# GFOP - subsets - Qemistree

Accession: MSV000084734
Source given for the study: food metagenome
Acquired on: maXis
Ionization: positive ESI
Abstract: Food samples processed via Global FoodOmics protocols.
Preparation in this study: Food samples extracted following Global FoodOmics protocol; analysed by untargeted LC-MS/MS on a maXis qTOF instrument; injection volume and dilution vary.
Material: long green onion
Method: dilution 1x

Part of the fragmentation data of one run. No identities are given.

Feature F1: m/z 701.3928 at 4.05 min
mass/charge	int
701.392	100

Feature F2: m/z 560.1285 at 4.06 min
mass/charge	int
337.105	100
147.044	38
279.038	22
287.055	19
338.108	19
237.028	15
321.052	12
243.048	10
363.064	10
560.133	10

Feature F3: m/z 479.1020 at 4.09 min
mass/charge	int
147.044	100
287.055	43
379.036	31
361.022	25
219.018	24
237.029	19
403.034	16
158.994	14
363.061	12
177.009	11

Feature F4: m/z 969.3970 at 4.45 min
mass/charge	int
492.214	100
645.293	74
480.214	64
613.262	39
493.215	34
646.292	33
481.214	19
460.184	19
614.270	17
448.188	15

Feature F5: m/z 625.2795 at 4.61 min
mass/charge	int
622.029	100
623.032	24
540.006	12
477.990	4
558.016	4

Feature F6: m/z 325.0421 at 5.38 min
mass/charge	int
113.041	100
129.035	23
142.997	20
111.028	17
101.042	17
161.008	16
104.983	16
130.045	16
144.005	14
112.035	12

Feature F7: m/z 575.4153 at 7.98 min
mass/charge	int
575.412	100

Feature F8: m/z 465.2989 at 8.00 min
mass/charge	int
339.290	100
340.293	25
183.044	13
155.012	10
98.986	9
127.015	8
201.049	6
135.118	5
337.276	5
107.087	5

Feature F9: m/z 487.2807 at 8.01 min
mass/charge	int
339.290	100
148.996	95
487.282	63

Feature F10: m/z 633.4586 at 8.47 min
mass/charge	int
633.457	100
633.377	2

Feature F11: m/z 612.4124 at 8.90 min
mass/charge	int
612.413	100
491.370	15
337.100	5
505.331	4

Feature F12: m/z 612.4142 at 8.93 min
mass/charge	int
612.415	100
491.370	6
609.305	5
